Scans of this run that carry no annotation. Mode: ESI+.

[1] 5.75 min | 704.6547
mz:86.0977 ab:3
mz:125.0001 ab:7
mz:184.0732 ab:100
mz:184.8558 ab:4
mz:184.9610 ab:6
mz:185.0755 ab:46
mz:686.5675 ab:20
mz:702.3356 ab:9

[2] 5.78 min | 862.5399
mz:184.0735 ab:3
mz:219.1750 ab:37
mz:264.2677 ab:16
mz:502.4977 ab:7
mz:520.5082 ab:58
mz:538.5167 ab:10
mz:677.5483 ab:13
mz:682.5580 ab:3
mz:721.5176 ab:18
mz:784.5256 ab:12
mz:801.5516 ab:100
mz:804.5538 ab:18
mz:844.6143 ab:57

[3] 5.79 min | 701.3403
mz:59.0673 ab:2
mz:119.0862 ab:15
mz:120.0890 ab:6
mz:120.0956 ab:2
mz:121.0947 ab:9
mz:129.0697 ab:8
mz:135.0806 ab:8
mz:159.1114 ab:3
mz:184.0748 ab:100
mz:227.1285 ab:6
mz:414.3451 ab:18
mz:415.3326 ab:14
mz:549.3998 ab:21
mz:550.4194 ab:15
mz:684.4636 ab:46
mz:684.4995 ab:5
mz:684.5190 ab:18

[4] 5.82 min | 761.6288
mz:184.0730 ab:38
mz:311.2566 ab:2
mz:597.4868 ab:40
mz:703.5734 ab:100
mz:720.5338 ab:4
mz:738.5319 ab:79

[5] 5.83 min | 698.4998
mz:59.0623 ab:1
mz:88.1094 ab:2
mz:115.0518 ab:1
mz:115.0604 ab:1
mz:117.0744 ab:2
mz:119.0860 ab:42
mz:123.1170 ab:2
mz:129.0591 ab:1
mz:131.0853 ab:2
mz:133.0628 ab:3
mz:133.0988 ab:2
mz:135.0785 ab:6
mz:145.1038 ab:2
mz:149.0940 ab:2
mz:163.1181 ab:3
mz:199.1497 ab:2
mz:249.2606 ab:3
mz:267.2733 ab:10
mz:302.1378 ab:3
mz:367.3382 ab:4
mz:367.3494 ab:3
mz:368.2788 ab:4
mz:368.3695 ab:5
mz:385.3030 ab:2
mz:385.3491 ab:47
mz:413.3154 ab:11
mz:413.3351 ab:17
mz:529.3815 ab:12
mz:547.3980 ab:35
mz:681.4509 ab:13
mz:681.4787 ab:34
mz:681.5173 ab:1
mz:698.5098 ab:100

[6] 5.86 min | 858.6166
mz:184.0737 ab:54
mz:185.0765 ab:14
mz:186.0776 ab:5
mz:207.9983 ab:7
mz:341.3049 ab:5
mz:385.2745 ab:2
mz:651.5352 ab:100
mz:673.5154 ab:12
mz:695.5035 ab:4
mz:771.4956 ab:4
mz:855.8510 ab:4

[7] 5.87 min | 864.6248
mz:184.0735 ab:11
mz:185.0770 ab:2
mz:651.5339 ab:5
mz:673.5120 ab:3
mz:679.5565 ab:4
mz:806.5662 ab:17
mz:858.4949 ab:2
mz:858.5886 ab:100

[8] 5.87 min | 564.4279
mz:55.0179 ab:2
mz:57.0783 ab:7
mz:73.0337 ab:6
mz:102.9873 ab:11
mz:120.9957 ab:85
mz:123.1167 ab:5
mz:133.0846 ab:5
mz:135.1203 ab:3
mz:169.1938 ab:9
mz:169.1993 ab:4
mz:193.0187 ab:57
mz:211.0269 ab:26
mz:211.0372 ab:10
mz:289.1839 ab:32
mz:361.2050 ab:48
mz:379.2085 ab:44
mz:547.4027 ab:100
mz:547.4177 ab:34

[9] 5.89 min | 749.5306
mz:184.0741 ab:39
mz:185.0770 ab:3
mz:577.5239 ab:12
mz:730.5952 ab:100
mz:744.5515 ab:83

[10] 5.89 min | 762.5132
mz:184.0736 ab:20
mz:577.5207 ab:67
mz:621.4888 ab:72
mz:704.5754 ab:2
mz:730.5311 ab:4
mz:730.5948 ab:81
mz:744.5538 ab:62
mz:749.5374 ab:3
mz:749.6003 ab:5
mz:762.5122 ab:100

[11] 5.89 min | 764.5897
mz:184.0738 ab:23
mz:577.5208 ab:18
mz:579.5299 ab:3
mz:621.4879 ab:30
mz:623.5036 ab:19
mz:706.5379 ab:100
mz:730.5916 ab:18
mz:744.5521 ab:13
mz:749.5720 ab:2
mz:762.5175 ab:28
mz:762.5992 ab:7

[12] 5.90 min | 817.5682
mz:219.1753 ab:7
mz:603.5358 ab:19
mz:647.5044 ab:100
mz:706.5386 ab:5
mz:730.5906 ab:3
mz:788.5263 ab:68

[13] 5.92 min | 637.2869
mz:341.3053 ab:14
mz:449.1342 ab:4
mz:627.5355 ab:100
mz:637.2879 ab:99

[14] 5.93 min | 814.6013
mz:184.0749 ab:9
mz:341.3068 ab:4
mz:342.3104 ab:5
mz:343.3139 ab:3
mz:627.5378 ab:13
mz:628.5416 ab:19
mz:629.5440 ab:100
mz:673.5215 ab:34
mz:756.5572 ab:52

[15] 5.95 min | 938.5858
mz:184.0746 ab:12
mz:753.5825 ab:38
mz:807.5720 ab:3
mz:856.5875 ab:100
mz:880.5896 ab:3
mz:938.5898 ab:44

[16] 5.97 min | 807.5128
mz:86.0975 ab:3
mz:125.0001 ab:8
mz:184.0729 ab:100
mz:184.8567 ab:6
mz:184.9617 ab:5
mz:185.0751 ab:35
mz:496.3358 ab:3
mz:497.3410 ab:3
mz:551.3304 ab:2
mz:569.3414 ab:3
mz:603.5353 ab:3
mz:624.5038 ab:3
mz:805.0012 ab:22

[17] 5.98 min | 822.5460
mz:124.9996 ab:3
mz:184.0736 ab:73
mz:185.0762 ab:13
mz:681.5190 ab:2
mz:807.5738 ab:100

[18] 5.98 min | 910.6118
mz:184.0723 ab:16
mz:681.5176 ab:2
mz:725.5485 ab:40
mz:807.5742 ab:39
mz:822.5999 ab:100
mz:828.5496 ab:12

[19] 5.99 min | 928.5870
mz:184.0735 ab:3
mz:645.4844 ab:3
mz:725.5474 ab:63
mz:745.5220 ab:3
mz:769.4684 ab:5
mz:807.5732 ab:20
mz:822.5957 ab:64
mz:828.5530 ab:22
mz:869.5078 ab:2
mz:910.5616 ab:100
mz:928.5846 ab:28

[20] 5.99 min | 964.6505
mz:184.0730 ab:9
mz:645.4650 ab:2
mz:723.5315 ab:4
mz:725.5517 ab:58
mz:745.5095 ab:12
mz:769.4891 ab:4
mz:779.5881 ab:3
mz:807.5786 ab:26
mz:822.6022 ab:55
mz:822.6523 ab:3
mz:828.5317 ab:8
mz:828.5618 ab:16
mz:869.5223 ab:7
mz:906.5994 ab:57
mz:910.5671 ab:100
mz:928.5042 ab:3
mz:928.5784 ab:68
mz:928.6823 ab:3

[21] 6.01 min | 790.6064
mz:184.0734 ab:20
mz:185.0768 ab:2
mz:186.0755 ab:2
mz:369.3474 ab:4
mz:404.3885 ab:2
mz:549.4919 ab:2
mz:571.4706 ab:8
mz:605.5407 ab:10
mz:649.5095 ab:16
mz:695.4600 ab:10
mz:732.5533 ab:57
mz:735.5630 ab:100
mz:754.5344 ab:69

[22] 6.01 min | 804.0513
mz:184.0726 ab:22
mz:369.3487 ab:6
mz:404.3910 ab:3
mz:565.5182 ab:3
mz:571.4658 ab:6
mz:604.5287 ab:2
mz:605.5407 ab:16
mz:649.5164 ab:30
mz:695.4555 ab:11
mz:732.5511 ab:100
mz:735.5605 ab:94
mz:754.5397 ab:63
mz:790.5468 ab:35
mz:790.5937 ab:17

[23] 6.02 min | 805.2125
mz:184.0730 ab:43
mz:369.3514 ab:4
mz:565.5225 ab:5
mz:571.4739 ab:8
mz:605.5425 ab:16
mz:649.5214 ab:23
mz:651.5409 ab:4
mz:695.4554 ab:9
mz:732.5558 ab:100
mz:735.5614 ab:87
mz:754.5364 ab:57
mz:790.5135 ab:9
mz:790.5498 ab:18
mz:790.5934 ab:23

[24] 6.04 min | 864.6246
mz:184.0726 ab:11
mz:385.2732 ab:3
mz:723.5325 ab:100
mz:806.5676 ab:99
mz:828.5520 ab:6
mz:844.5272 ab:5

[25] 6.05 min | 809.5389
mz:125.0002 ab:3
mz:184.0736 ab:100
mz:185.0766 ab:48
mz:186.0781 ab:35
mz:187.0808 ab:5
mz:806.9954 ab:11

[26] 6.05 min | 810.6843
mz:184.0736 ab:100
mz:185.0768 ab:45
mz:186.0782 ab:38
mz:187.0800 ab:8
mz:625.5138 ab:11
mz:807.9954 ab:5

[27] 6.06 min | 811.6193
mz:184.0736 ab:100
mz:185.0763 ab:50
mz:186.0775 ab:50
mz:187.0813 ab:12
mz:625.5243 ab:19
mz:626.5214 ab:19
mz:627.5358 ab:8
mz:809.5889 ab:40

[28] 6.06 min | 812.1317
mz:341.3055 ab:10
mz:627.5338 ab:100
mz:810.5829 ab:8

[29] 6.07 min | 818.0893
mz:184.0732 ab:7
mz:341.3053 ab:9
mz:627.5331 ab:100
mz:628.5378 ab:4
mz:629.5434 ab:7
mz:645.4826 ab:3
mz:769.4766 ab:2
mz:770.4758 ab:2
mz:806.5706 ab:16
mz:807.5731 ab:15
mz:812.5437 ab:66

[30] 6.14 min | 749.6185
mz:184.0730 ab:39
mz:556.5062 ab:18
mz:680.4975 ab:25
mz:732.5527 ab:100
mz:739.5723 ab:86
mz:749.6120 ab:67

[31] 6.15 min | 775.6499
mz:125.0001 ab:5
mz:184.0731 ab:100
mz:496.3360 ab:3
mz:717.5895 ab:14
mz:758.5687 ab:95

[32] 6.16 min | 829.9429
mz:184.0722 ab:42
mz:387.2813 ab:2
mz:623.5050 ab:2
mz:717.5891 ab:53
mz:758.5666 ab:100
mz:775.5373 ab:12
mz:775.5872 ab:3
mz:775.6435 ab:4

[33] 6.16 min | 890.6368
mz:184.0726 ab:17
mz:717.5857 ab:8
mz:758.5659 ab:15
mz:832.5819 ab:100
mz:890.6345 ab:23

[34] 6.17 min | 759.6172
mz:86.0978 ab:2
mz:125.0004 ab:5
mz:184.0735 ab:100
mz:184.9618 ab:3
mz:185.0759 ab:33
mz:497.3435 ab:2
mz:549.4907 ab:6
mz:690.5408 ab:13
mz:757.1551 ab:13

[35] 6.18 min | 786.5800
mz:164.0076 ab:3
mz:184.0736 ab:50
mz:185.0765 ab:11
mz:623.5052 ab:3
mz:645.4849 ab:21
mz:743.4619 ab:14
mz:783.5743 ab:100

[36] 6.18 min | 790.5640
mz:184.0732 ab:7
mz:623.5084 ab:5
mz:645.4850 ab:26
mz:649.5189 ab:24
mz:732.5533 ab:13
mz:743.4570 ab:13
mz:783.5739 ab:27
mz:786.5079 ab:100

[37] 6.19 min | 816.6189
mz:184.0738 ab:14
mz:631.5553 ab:6
mz:649.5169 ab:3
mz:675.5327 ab:6
mz:758.5704 ab:100
mz:786.5004 ab:6
mz:790.5437 ab:3
mz:792.5580 ab:4
mz:804.5515 ab:13
mz:816.6187 ab:24

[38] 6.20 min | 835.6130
mz:184.0738 ab:32
mz:185.0768 ab:8
mz:186.0774 ab:5
mz:631.5582 ab:6
mz:675.5345 ab:7
mz:758.5724 ab:100
mz:804.5505 ab:3
mz:816.5587 ab:6
mz:816.6216 ab:17

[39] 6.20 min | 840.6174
mz:184.0737 ab:4
mz:655.5571 ab:3
mz:699.5358 ab:100
mz:758.5685 ab:3
mz:782.5715 ab:28
mz:835.5988 ab:14

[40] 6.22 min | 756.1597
mz:184.0742 ab:33
mz:359.2584 ab:13
mz:362.2476 ab:2
mz:364.2657 ab:8
mz:383.2612 ab:3
mz:385.2724 ab:3
mz:581.4966 ab:6
mz:722.5118 ab:49
mz:746.5692 ab:100

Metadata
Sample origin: Mus musculus
Genotype: wild type
Material: retinal tissue
Time: 1 year old
Data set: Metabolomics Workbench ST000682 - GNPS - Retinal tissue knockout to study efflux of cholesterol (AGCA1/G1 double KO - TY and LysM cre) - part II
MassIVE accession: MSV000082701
